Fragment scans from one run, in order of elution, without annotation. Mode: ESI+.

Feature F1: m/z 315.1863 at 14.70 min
121.064(117)
133.069(114)
135.081(81)
147.082(187)
161.095(1000)
162.103(98)
171.081(98)
173.091(120)
175.114(328)
176.118(77)
189.091(249)
191.106(113)
205.120(85)
213.124(159)
215.142(112)
227.140(90)
241.161(65)
269.200(93)

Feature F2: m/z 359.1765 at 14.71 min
77.038(46)
91.054(67)
93.070(1000)
94.073(76)
95.049(56)
121.065(137)
159.080(63)
187.074(66)
189.092(76)
205.086(131)
207.102(349)
217.086(119)
217.114(60)
231.102(128)
232.108(51)
245.117(135)
271.135(108)
299.161(88)

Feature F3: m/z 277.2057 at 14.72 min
67.056(175)
69.068(103)
77.041(98)
79.054(531)
81.071(254)
91.055(288)
93.070(1000)
94.073(70)
95.087(205)
105.068(55)
107.085(391)
109.103(82)
119.086(64)
121.102(317)
133.112(58)
135.119(196)
147.116(52)
149.130(77)

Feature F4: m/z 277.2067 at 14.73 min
67.054(190)
69.068(168)
77.037(111)
79.053(633)
81.069(232)
91.054(175)
93.070(1000)
94.073(106)
95.084(145)
96.089(78)
105.073(104)
107.086(527)
109.102(140)
119.083(124)
121.101(299)
131.084(107)
133.100(122)
135.116(336)

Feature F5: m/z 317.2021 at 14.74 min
97.102(147)
119.083(64)
121.063(122)
121.099(78)
133.060(75)
135.086(80)
145.102(61)
147.085(131)
159.081(114)
161.096(1000)
162.101(148)
173.099(200)
175.111(587)
189.127(74)
191.108(237)
192.109(65)
205.117(63)
215.136(59)

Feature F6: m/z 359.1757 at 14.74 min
77.038(60)
91.054(75)
93.070(1000)
94.072(108)
95.049(72)
121.065(131)
159.081(66)
187.077(56)
189.093(120)
205.085(130)
207.101(339)
217.087(95)
231.101(120)
243.102(52)
245.118(124)
271.136(110)
281.155(48)
299.166(72)

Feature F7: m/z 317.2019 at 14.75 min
95.082(120)
97.101(229)
121.063(174)
133.064(143)
135.084(136)
146.068(109)
147.080(287)
159.082(180)
161.095(1000)
162.103(151)
173.097(382)
175.111(750)
176.115(210)
177.090(96)
187.110(104)
189.090(172)
191.106(290)
269.188(120)

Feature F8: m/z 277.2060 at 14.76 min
67.055(156)
69.070(112)
77.040(121)
79.055(668)
81.070(227)
83.085(78)
91.053(271)
93.070(1000)
94.071(125)
95.088(191)
97.101(50)
105.073(109)
107.086(498)
109.102(96)
119.087(98)
121.100(283)
135.117(315)
149.131(80)

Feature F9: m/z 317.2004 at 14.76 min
97.101(182)
121.063(212)
133.067(101)
135.079(139)
145.097(83)
147.080(157)
159.080(72)
161.096(1000)
162.103(142)
172.088(77)
173.094(175)
175.114(614)
176.110(148)
177.090(76)
187.112(131)
189.093(115)
191.108(243)
215.146(142)

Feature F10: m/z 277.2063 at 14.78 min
67.053(198)
69.071(98)
77.038(145)
79.055(821)
80.057(72)
81.070(245)
83.084(107)
91.054(221)
93.071(1000)
94.073(86)
95.087(163)
105.068(144)
107.084(395)
109.102(146)
119.083(102)
121.101(467)
135.118(271)
149.132(134)

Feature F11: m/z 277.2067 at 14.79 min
67.054(174)
69.071(86)
77.038(150)
79.053(817)
81.070(379)
83.084(79)
91.053(295)
93.070(1000)
94.073(86)
95.084(174)
105.069(98)
107.086(265)
109.101(93)
119.086(64)
121.100(369)
133.100(103)
135.118(243)
149.132(109)

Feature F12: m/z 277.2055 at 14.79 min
67.054(179)
69.069(101)
77.038(106)
79.053(750)
81.069(351)
83.086(68)
91.055(250)
93.070(1000)
94.073(66)
95.085(213)
105.069(129)
107.085(340)
119.084(70)
121.101(259)
133.100(107)
135.117(258)
147.115(52)
149.130(70)

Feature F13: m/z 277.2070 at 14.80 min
67.054(158)
69.069(94)
77.039(87)
79.055(790)
81.069(323)
91.055(269)
93.070(1000)
94.075(52)
95.085(118)
105.071(130)
107.085(420)
109.101(177)
119.084(65)
121.100(284)
133.100(62)
135.117(183)
136.124(48)
149.133(57)

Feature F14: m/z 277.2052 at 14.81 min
67.054(233)
69.070(114)
77.037(188)
79.054(650)
80.056(75)
81.070(224)
83.083(59)
91.055(332)
93.070(1000)
94.072(70)
95.087(172)
105.068(140)
107.085(420)
109.100(93)
119.085(77)
121.103(251)
133.098(122)
135.117(380)

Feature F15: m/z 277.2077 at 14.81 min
67.054(191)
69.071(108)
77.039(148)
79.055(655)
80.057(63)
81.069(299)
91.052(353)
93.070(1000)
94.074(60)
95.089(245)
105.068(238)
107.085(473)
108.093(67)
109.101(109)
119.087(77)
121.102(360)
133.101(66)
135.118(355)

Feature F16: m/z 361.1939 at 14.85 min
91.052(151)
93.070(1000)
121.064(110)
189.090(108)
199.112(80)
205.084(101)
207.103(305)
217.088(111)
231.108(151)
232.110(81)
245.117(158)
271.133(162)
272.127(82)
299.170(72)
301.189(130)
329.173(421)
330.177(82)
359.179(86)

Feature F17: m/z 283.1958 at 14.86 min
159.072(135)
171.079(180)
173.095(101)
185.094(297)
187.163(86)
199.114(292)
201.129(94)
213.129(460)
214.129(94)
215.140(218)
216.150(118)
227.144(1000)
228.177(91)
240.149(110)
241.164(549)
242.156(102)
242.204(106)
254.163(130)

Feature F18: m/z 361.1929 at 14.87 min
93.069(1000)
94.074(169)
121.064(119)
159.081(73)
187.087(99)
189.089(159)
205.089(90)
207.105(288)
217.085(146)
218.127(79)
231.105(156)
232.108(114)
245.116(210)
271.137(143)
300.176(123)
301.176(110)
329.173(311)
330.182(141)

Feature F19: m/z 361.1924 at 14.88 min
91.052(97)
93.070(1000)
94.074(113)
95.053(112)
121.066(121)
161.095(104)
187.074(107)
205.089(169)
207.101(439)
208.108(143)
217.093(115)
231.107(188)
245.113(204)
271.132(113)
301.175(133)
329.174(605)
330.177(167)
359.184(112)

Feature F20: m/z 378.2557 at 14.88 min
161.099(90)
173.102(60)
175.112(88)
185.094(104)
187.113(66)
189.097(71)
191.106(77)
215.143(355)
216.144(112)
227.144(301)
228.145(71)
241.167(56)
245.153(171)
271.207(75)
283.206(1000)
284.209(349)
329.174(133)
376.257(60)

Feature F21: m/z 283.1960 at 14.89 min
159.077(65)
171.080(156)
173.094(89)
185.097(262)
186.099(64)
199.112(256)
212.118(73)
213.127(376)
214.135(85)
215.146(148)
225.129(93)
227.144(1000)
228.149(180)
240.150(151)
241.159(435)
242.161(83)
254.166(144)
255.170(59)

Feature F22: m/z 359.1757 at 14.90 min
91.055(102)
93.070(1000)
95.049(67)
95.085(84)
121.065(129)
189.093(135)
205.087(141)
207.100(362)
208.106(61)
217.084(80)
231.102(175)
232.108(83)
243.098(85)
245.115(150)
271.134(108)
299.161(77)
301.180(91)
329.172(360)

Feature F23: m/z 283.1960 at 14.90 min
159.080(88)
171.078(237)
173.095(68)
185.098(372)
186.100(103)
199.111(332)
201.130(101)
211.113(72)
213.126(374)
214.129(80)
215.141(274)
227.143(1000)
228.149(301)
239.144(83)
240.149(191)
241.157(666)
242.160(84)
254.164(129)

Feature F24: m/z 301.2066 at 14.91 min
81.068(151)
109.101(161)
133.065(177)
135.084(98)
147.081(140)
159.081(163)
161.096(1000)
173.094(172)
175.072(112)
175.110(471)
185.094(126)
189.090(184)
191.105(253)
209.133(237)
215.142(726)
216.141(102)
227.143(415)
283.204(288)

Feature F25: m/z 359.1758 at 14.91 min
67.053(55)
77.038(72)
91.055(62)
93.070(1000)
95.050(111)
95.086(78)
121.065(148)
187.079(61)
189.095(95)
205.087(113)
207.100(316)
217.086(146)
231.100(162)
245.118(142)
271.130(114)
299.166(140)
301.180(91)
329.176(314)

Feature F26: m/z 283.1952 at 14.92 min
171.080(263)
173.093(78)
185.098(350)
187.111(63)
199.113(293)
200.116(74)
201.124(98)
213.127(375)
214.133(71)
215.144(184)
225.125(69)
227.143(1000)
228.148(268)
229.153(65)
239.142(103)
240.150(111)
241.158(611)
254.165(103)

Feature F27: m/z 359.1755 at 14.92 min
91.055(83)
93.070(1000)
94.073(74)
95.049(103)
95.085(67)
121.064(133)
159.082(99)
187.078(92)
189.087(154)
205.084(156)
207.102(372)
217.085(128)
231.102(188)
245.116(168)
271.132(108)
299.161(96)
301.176(81)
329.174(331)

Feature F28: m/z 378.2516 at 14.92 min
109.099(40)
161.096(130)
173.100(58)
175.112(104)
185.095(36)
189.091(95)
191.103(93)
213.132(36)
215.144(307)
227.142(261)
228.155(62)
241.160(43)
245.155(135)
271.205(62)
283.205(1000)
284.210(210)
301.215(46)
329.170(96)

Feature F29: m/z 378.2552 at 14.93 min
161.096(98)
171.083(38)
175.114(96)
189.091(69)
191.107(56)
209.134(41)
213.124(39)
215.145(276)
216.146(79)
227.144(265)
228.146(75)
241.161(69)
245.152(92)
271.202(66)
283.205(1000)
284.209(240)
301.210(47)
329.172(70)

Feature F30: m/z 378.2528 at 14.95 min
159.080(54)
161.097(79)
175.109(130)
189.091(91)
189.126(57)
191.107(75)
213.130(45)
215.143(339)
216.149(60)
227.142(309)
228.149(67)
241.160(73)
245.153(119)
271.206(80)
283.206(1000)
284.209(223)
301.213(44)
329.179(79)

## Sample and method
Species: Eremophila denticulata
Mass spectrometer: micrOTOF-Q II
This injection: phylogenetic clade: h14; material: leaf extract; setting: southwestern temperate
Data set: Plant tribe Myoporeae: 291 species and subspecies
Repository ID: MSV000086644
